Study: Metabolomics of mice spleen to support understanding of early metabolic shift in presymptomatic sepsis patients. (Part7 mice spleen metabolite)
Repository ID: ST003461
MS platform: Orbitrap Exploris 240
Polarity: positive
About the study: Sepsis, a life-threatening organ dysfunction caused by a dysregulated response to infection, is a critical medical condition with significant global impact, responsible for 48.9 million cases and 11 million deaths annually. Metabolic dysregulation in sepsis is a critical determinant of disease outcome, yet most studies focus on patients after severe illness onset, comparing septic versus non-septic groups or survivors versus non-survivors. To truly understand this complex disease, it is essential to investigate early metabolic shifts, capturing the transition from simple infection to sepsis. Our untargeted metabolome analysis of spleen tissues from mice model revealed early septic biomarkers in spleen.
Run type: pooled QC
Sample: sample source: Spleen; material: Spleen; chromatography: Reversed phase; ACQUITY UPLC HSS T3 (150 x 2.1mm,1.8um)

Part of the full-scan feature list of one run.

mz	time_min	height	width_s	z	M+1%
661.321	5.86	2.0e6	2	-	-
425.239	5.86	1.6e6	3	-	-
204.136	5.86	9.6e5	3	-	-
303.064	5.86	8.6e5	3	-	-
802.863	5.86	8.3e5	3	-	-
802.462	5.86	7.9e5	3	-	-
595.344	5.86	7.7e5	3	-	-
241.095	5.86	7.7e5	3	-	-
459.190	5.86	7.1e5	3	-	-
104.071	5.86	6.9e5	3	-	-
886.844	5.86	6.7e5	3	3	127
802.260	5.86	4.9e5	3	1	50
853.161	5.86	4.9e5	3	3	134
320.164	5.86	4.5e5	3	-	-
803.065	5.86	3.6e5	3	-	-
217.118	5.86	3.4e5	3	-	-
510.290	5.86	3.3e5	3	-	-
344.182	5.86	2.9e5	4	-	-
642.043	5.87	1.9e6	4	3	110
274.176	5.87	1.2e6	3	-	-
401.287	5.87	5.3e5	3	-	-
235.111	5.87	4.2e5	3	-	-
737.272	5.87	2.9e5	3	-	-
435.281	5.88	1.0e6	3	1	21
502.257	5.88	8.0e5	3	2	50
585.851	5.88	7.3e5	3	2	54
531.774	5.88	6.8e5	2	2	46
215.139	5.88	6.4e5	3	-	-
457.263	5.88	5.8e5	3	-	-
187.144	5.88	3.2e5	3	-	-
357.747	5.88	3.0e5	5	-	-
655.687	5.88	2.8e5	3	-	-
255.131	5.89	2.2e6	3	1	10
306.145	5.89	1.7e6	3	1	16
384.772	5.89	1.6e6	3	2	37
256.850	5.89	4.2e5	3	-	-
312.153	5.89	3.9e5	3	-	-
438.255	5.89	3.8e5	3	-	-
424.699	5.90	2.3e6	3	2	43
547.809	5.90	1.2e6	3	2	67
333.192	5.90	9.9e5	3	1	20
381.211	5.90	8.6e5	3	-	-
544.322	5.90	5.4e5	3	2	64
393.212	5.90	4.5e5	3	-	-
300.192	5.90	4.2e5	5	-	-
628.688	5.90	3.3e5	2	3	97
792.048	5.92	3.0e6	3	1	10
660.376	5.92	2.5e6	3	-	-
792.449	5.92	2.5e6	4	-	-
660.208	5.92	2.1e6	3	3	101
281.099	5.92	1.7e6	3	-	-
791.848	5.92	1.4e6	3	1	55
792.650	5.92	1.4e6	3	-	-
660.710	5.92	1.1e6	3	-	-
594.026	5.92	1.0e6	3	3	124
320.124	5.92	1.0e6	3	-	-
660.042	5.92	8.1e5	4	1	27
253.128	5.92	6.4e5	3	-	-
734.743	5.92	6.2e5	3	3	141
318.202	5.92	6.0e5	3	-	-
730.386	5.92	5.3e5	3	3	136
550.116	5.92	4.2e5	3	-	-
550.317	5.92	3.5e5	3	-	-
528.788	5.92	3.3e5	3	2	89
269.160	5.92	3.2e5	3	-	-
669.363	5.92	3.0e5	3	2	53
794.651	5.92	2.9e5	4	-	-
795.052	5.93	7.7e5	3	-	-
330.179	5.93	7.0e5	3	-	-
304.187	5.93	6.7e5	5	-	-
794.851	5.93	6.6e5	3	-	-
795.253	5.93	5.5e5	3	-	-
436.237	5.93	5.0e5	5	2	48
662.545	5.93	4.1e5	3	3	78
393.266	5.93	4.0e5	4	2	35
326.169	5.93	3.7e5	4	-	-
662.377	5.93	3.7e5	3	3	186
795.453	5.93	3.0e5	4	-	-
474.267	5.93	2.9e5	3	-	-
439.224	5.94	2.2e6	3	2	44
304.150	5.94	1.6e6	3	-	-
466.273	5.94	9.2e5	3	2	37
345.145	5.94	8.3e5	3	-	-
276.181	5.94	8.2e5	3	-	-
159.102	5.94	3.2e5	3	-	-
85.065	5.94	3.0e5	3	-	-
464.278	5.94	3.0e5	7	3	63
253.152	5.95	1.7e6	3	-	-
313.122	5.95	1.4e6	4	1	15
261.090	5.95	1.3e6	3	-	-
476.249	5.95	8.3e5	3	2	41
213.160	5.95	4.4e5	7	-	-
246.091	5.95	3.4e5	3	-	-
380.230	5.95	3.2e5	2	-	-
376.187	5.95	3.0e5	3	-	-
461.334	5.96	1.6e6	3	-	-
310.174	5.96	1.4e6	3	-	-
199.144	5.96	1.4e6	3	-	-
442.748	5.96	1.2e6	3	2	57
365.182	5.96	9.0e5	4	2	39
623.037	5.96	3.7e5	3	3	90
801.456	5.96	3.4e5	3	-	-
526.361	5.96	3.3e5	7	-	-
328.187	5.96	2.9e5	3	-	-
361.198	5.97	1.5e6	3	1	17
462.288	5.97	1.4e6	3	2	49
334.161	5.97	7.1e5	3	-	-
580.692	5.97	5.3e5	3	3	139
330.202	5.97	4.0e5	7	-	-
369.213	5.97	3.8e5	3	-	-
837.448	5.97	3.6e5	3	-	-
357.213	5.97	3.6e5	3	-	-
692.375	5.97	3.0e5	6	-	-
344.228	5.97	2.7e5	3	-	-
283.126	5.98	1.5e6	3	-	-
325.139	5.98	8.5e5	3	-	-
463.531	5.98	8.5e5	3	-	-
463.781	5.98	7.2e5	3	-	-
197.128	5.98	5.9e5	3	-	-
556.309	5.98	5.4e5	3	-	-
355.905	5.98	5.1e5	3	-	-
688.693	5.98	4.9e5	3	-	-
361.069	5.98	3.2e5	3	-	-
669.028	5.98	3.2e5	2	3	91
433.302	5.98	2.9e5	4	-	-
225.121	5.99	2.3e6	3	-	-
678.381	5.99	1.4e6	3	3	110
689.027	5.99	1.4e6	3	3	97
255.132	5.99	1.1e6	3	-	-
504.294	5.99	1.0e6	3	-	-
332.218	5.99	7.9e5	3	-	-
670.320	5.99	7.4e5	3	2	57
654.351	5.99	7.1e5	3	2	68
333.143	5.99	7.0e5	3	-	-
483.256	5.99	6.5e5	3	-	-
441.198	5.99	3.6e5	3	-	-
405.680	5.99	3.5e5	3	2	59
465.779	5.99	3.1e5	4	-	-
447.215	5.99	3.0e5	3	-	-
613.535	5.99	3.0e5	3	-	-
665.281	5.99	2.7e5	3	-	-
405.271	6.00	2.2e6	2	-	-
362.164	6.00	2.0e6	3	2	29
507.269	6.00	1.0e6	3	2	66
256.175	6.00	7.8e5	3	-	-
215.139	6.00	6.7e5	3	-	-
133.086	6.00	6.1e5	3	-	-
120.065	6.00	5.5e5	3	-	-
415.219	6.00	4.7e5	3	-	-
458.746	6.00	3.5e5	3	-	-
613.702	6.00	3.2e5	3	-	-
723.322	6.00	3.1e5	3	-	-
269.111	6.02	1.4e6	3	-	-
229.118	6.02	1.3e6	3	-	-
274.212	6.02	1.1e6	3	-	-
201.123	6.02	8.8e5	3	-	-
595.016	6.02	8.8e5	2	-	-
646.716	6.02	8.1e5	3	3	91
371.265	6.02	7.3e5	3	-	-
269.096	6.02	5.2e5	3	-	-
595.685	6.02	5.2e5	2	-	-
359.229	6.02	3.8e5	4	-	-
251.106	6.02	3.6e5	3	-	-
219.134	6.03	2.6e6	3	-	-
708.404	6.03	1.7e6	3	1	40
576.009	6.03	1.5e6	2	3	103
302.207	6.03	1.5e6	3	1	12
334.140	6.03	1.0e6	2	-	-
521.552	6.03	9.9e5	2	-	-
293.117	6.03	7.0e5	3	-	-
521.302	6.03	6.2e5	4	-	-
712.400	6.03	6.0e5	3	-	-
304.187	6.03	5.8e5	3	-	-
365.218	6.03	5.4e5	3	-	-
450.216	6.03	4.4e5	3	-	-
324.189	6.03	3.7e5	3	-	-
616.666	6.03	3.5e5	3	3	102
351.243	6.03	3.3e5	7	-	-
618.342	6.03	3.2e5	3	-	-
949.531	6.03	3.0e5	4	-	-
241.116	6.03	3.0e5	3	-	-
653.796	6.03	2.8e5	3	-	-
187.108	6.03	2.8e5	10	-	-
744.087	6.04	9.9e5	3	3	118
221.095	6.04	7.9e5	3	-	-
345.213	6.04	5.7e5	3	-	-
581.869	6.04	4.8e5	3	-	-
373.244	6.04	3.5e5	3	-	-
391.730	6.04	3.4e5	3	-	-
712.651	6.04	3.1e5	3	-	-
104.053	6.05	1.2e6	3	-	-
296.158	6.05	1.1e6	3	-	-
310.140	6.05	8.6e5	3	-	-
654.357	6.05	8.5e5	3	1	42
452.285	6.05	4.1e5	3	-	-
428.786	6.05	4.0e5	3	-	-
502.323	6.05	3.9e5	3	-	-
398.719	6.05	3.8e5	5	2	41
488.320	6.05	3.5e5	3	-	-
368.229	6.05	3.3e5	5	-	-
677.328	6.05	3.1e5	3	-	-
299.179	6.05	2.8e5	3	-	-
257.093	6.06	2.3e6	3	-	-
292.133	6.06	2.0e6	3	-	-
596.775	6.06	1.5e6	3	2	54
681.404	6.06	1.3e6	3	-	-
410.227	6.06	1.2e6	3	2	45
218.085	6.06	1.1e6	3	-	-
641.361	6.06	7.4e5	3	1	28
499.785	6.06	7.3e5	3	2	63
189.106	6.06	6.7e5	3	-	-
652.367	6.06	5.5e5	3	3	113
282.120	6.06	4.3e5	3	-	-
629.368	6.06	4.0e5	3	-	-
172.079	6.06	3.6e5	3	-	-
416.231	6.06	3.4e5	3	-	-
541.298	6.06	3.2e5	3	-	-
516.777	6.07	2.5e6	3	2	53
275.100	6.07	2.4e6	3	1	12
491.260	6.07	2.0e6	3	1	28
633.359	6.07	1.8e6	3	3	101
350.171	6.07	1.3e6	5	1	14
260.161	6.07	1.0e6	3	-	-
166.086	6.07	8.8e5	3	-	-
292.171	6.07	8.6e5	3	-	-
407.265	6.07	8.3e5	5	-	-
456.767	6.07	7.6e5	3	2	36
817.946	6.07	6.0e5	3	2	92
643.338	6.07	5.9e5	3	-	-
583.335	6.07	5.4e5	3	-	-
686.360	6.07	4.9e5	4	2	63
682.891	6.07	4.5e5	2	-	-
242.150	6.07	4.5e5	3	-	-
376.724	6.07	4.3e5	3	-	-
490.744	6.07	4.1e5	3	-	-
207.113	6.07	3.7e5	3	-	-
189.123	6.07	3.5e5	3	-	-
547.345	6.07	2.9e5	3	-	-
700.069	6.08	2.4e6	5	3	98
302.111	6.08	2.4e6	3	-	-
302.219	6.08	1.9e6	3	-	-
543.387	6.08	1.9e6	3	-	-
675.726	6.08	1.1e6	3	3	102
116.071	6.08	1.0e6	16	-	-
638.031	6.08	8.9e5	3	3	133
413.240	6.08	7.2e5	4	-	-
606.877	6.08	6.4e5	3	2	65
435.271	6.08	5.9e5	3	-	-
694.376	6.08	5.3e5	3	2	77
546.305	6.08	5.3e5	3	-	-
657.038	6.08	4.8e5	3	3	94
344.181	6.08	4.2e5	3	-	-
331.198	6.08	4.0e5	3	-	-
401.714	6.08	3.3e5	3	-	-
416.287	6.08	3.2e5	5	-	-
639.032	6.08	3.0e5	3	-	-
707.394	6.08	2.9e5	3	-	-
263.103	6.09	1.2e6	3	-	-
743.373	6.09	1.0e6	3	1	36
371.229	6.09	1.0e6	4	1	22
300.199	6.09	9.2e5	3	2	37
347.208	6.09	9.0e5	3	-	-
464.303	6.09	4.5e5	3	2	45
507.298	6.09	3.4e5	3	-	-
393.211	6.09	3.2e5	3	-	-
620.375	6.09	2.8e5	3	3	125
378.202	6.10	1.8e6	6	1	24
603.574	6.10	1.4e6	3	-	-
603.323	6.10	1.2e6	3	2	64
599.391	6.10	1.1e6	4	1	30
532.254	6.10	1.1e6	3	2	64
419.251	6.10	1.0e6	3	-	-
804.095	6.10	8.5e5	3	3	136
318.148	6.10	7.4e5	3	-	-
584.304	6.10	4.6e5	3	-	-
405.727	6.10	4.4e5	3	-	-
413.222	6.10	3.9e5	3	-	-
604.075	6.10	3.8e5	3	-	-
400.184	6.10	3.8e5	3	-	-
416.251	6.10	3.3e5	3	-	-
359.265	6.12	2.8e6	3	1	19
354.200	6.12	2.6e6	3	-	-
213.160	6.12	2.4e6	3	-	-
420.911	6.12	2.0e6	3	3	67
314.207	6.12	8.9e5	5	-	-
560.366	6.12	8.3e5	3	-	-
277.118	6.12	7.2e5	3	-	-
758.407	6.12	7.0e5	3	3	129
435.224	6.12	4.8e5	3	-	-
743.934	6.12	4.5e5	3	-	-
597.329	6.12	4.3e5	3	-	-
185.165	6.12	3.4e5	3	-	-
223.108	6.13	2.5e6	3	-	-
699.405	6.13	2.2e6	3	3	112
261.144	6.13	1.7e6	3	-	-
666.383	6.13	1.3e6	3	3	116
525.057	6.13	9.6e5	3	2	40
524.806	6.13	9.3e5	3	2	89
375.214	6.13	8.3e5	3	-	-
892.517	6.13	8.2e5	3	-	-
313.186	6.13	6.0e5	3	-	-
892.316	6.13	5.8e5	3	-	-
892.919	6.13	5.1e5	3	-	-
892.718	6.13	5.1e5	4	-	-
487.324	6.13	5.0e5	3	-	-
498.741	6.13	4.7e5	3	-	-
743.766	6.13	4.7e5	3	3	94
545.623	6.13	4.5e5	3	3	68
893.119	6.13	3.6e5	3	-	-
276.134	6.14	1.8e6	4	1	16
310.140	6.14	1.3e6	3	-	-
225.121	6.14	7.0e5	5	-	-
285.124	6.14	6.8e5	3	-	-
69.070	6.14	5.8e5	3	-	-
357.213	6.14	3.9e5	10	-	-
551.804	6.14	3.3e5	3	-	-
902.715	6.14	2.9e5	3	-	-
159.065	6.15	2.3e6	5	-	-
579.275	6.15	2.3e6	3	-	-
132.102	6.15	1.1e6	4	-	-
640.839	6.15	1.0e6	3	2	64
414.236	6.15	8.3e5	3	3	58
707.737	6.15	5.6e5	3	3	148
490.266	6.15	5.1e5	3	-	-
463.746	6.15	5.1e5	3	2	63
515.330	6.15	4.3e5	3	-	-
593.330	6.15	4.2e5	3	-	-
314.181	6.15	3.8e5	3	-	-
171.113	6.15	3.2e5	3	-	-
288.192	6.15	3.0e5	4	-	-
433.302	6.15	2.9e5	3	-	-
374.169	6.16	3.0e6	3	1	21
387.272	6.16	2.9e6	3	-	-
284.101	6.16	1.7e6	3	-	-
461.334	6.16	1.5e6	2	-	-
492.281	6.16	1.2e6	3	-	-
227.079	6.16	1.1e6	3	-	-
441.227	6.16	1.1e6	3	-	-
580.335	6.16	9.4e5	3	-	-
159.092	6.16	8.2e5	3	-	-
307.708	6.16	7.5e5	3	-	-
613.298	6.16	7.4e5	2	-	-
331.198	6.16	6.5e5	3	-	-
602.333	6.16	6.2e5	3	2	58
631.330	6.16	5.2e5	3	-	-
483.315	6.16	5.0e5	4	-	-
305.022	6.16	4.9e5	3	-	-
415.303	6.16	4.7e5	3	-	-
614.866	6.16	4.5e5	2	-	-
390.143	6.16	4.5e5	3	-	-
661.337	6.16	3.6e5	3	-	-
401.239	6.16	3.0e5	3	-	-
445.970	6.16	2.8e5	4	-	-
714.451	6.17	2.5e6	3	1	40
295.165	6.17	2.5e6	3	-	-
566.317	6.17	2.5e6	3	2	76
773.762	6.17	1.9e6	3	3	128
580.823	6.17	1.8e6	3	-	-
253.152	6.17	1.7e6	3	-	-
580.573	6.17	1.4e6	3	2	111
567.069	6.17	1.0e6	2	-	-
368.229	6.17	8.7e5	3	-	-
373.245	6.17	8.7e5	3	-	-
357.729	6.17	8.5e5	3	-	-
130.086	6.17	8.2e5	3	-	-
72.081	6.17	6.4e5	4	-	-
717.074	6.17	6.3e5	3	-	-
474.743	6.17	5.6e5	3	-	-
251.137	6.17	5.2e5	15	-	-
916.731	6.17	5.0e5	3	-	-
762.417	6.17	4.8e5	4	-	-
459.318	6.17	4.8e5	3	-	-
324.155	6.18	1.7e6	3	-	-
392.714	6.18	1.0e6	3	2	40
498.242	6.18	9.8e5	3	-	-
455.240	6.18	9.8e5	3	-	-
570.072	6.18	9.7e5	3	-	-
358.198	6.18	9.2e5	3	-	-
759.761	6.18	9.0e5	3	-	-
290.171	6.18	8.8e5	3	-	-
117.055	6.18	8.6e5	3	-	-
174.058	6.18	8.3e5	3	-	-
269.147	6.18	8.2e5	2	-	-
528.245	6.18	6.3e5	3	2	58
312.153	6.18	6.0e5	3	-	-
680.373	6.18	5.7e5	3	-	-
760.094	6.18	5.5e5	3	-	-
507.267	6.18	5.5e5	3	2	65
671.352	6.18	4.9e5	3	1	43
421.786	6.18	4.6e5	3	-	-
710.099	6.18	4.5e5	2	-	-
778.767	6.18	4.1e5	2	-	-
456.743	6.18	3.3e5	3	-	-
415.711	6.18	3.0e5	3	-	-
259.105	6.19	2.1e6	3	-	-
192.069	6.19	1.9e6	3	-	-
426.235	6.19	1.7e6	3	2	49
144.065	6.19	1.4e6	3	-	-
473.240	6.19	1.2e6	3	-	-
468.269	6.19	9.0e5	3	2	39
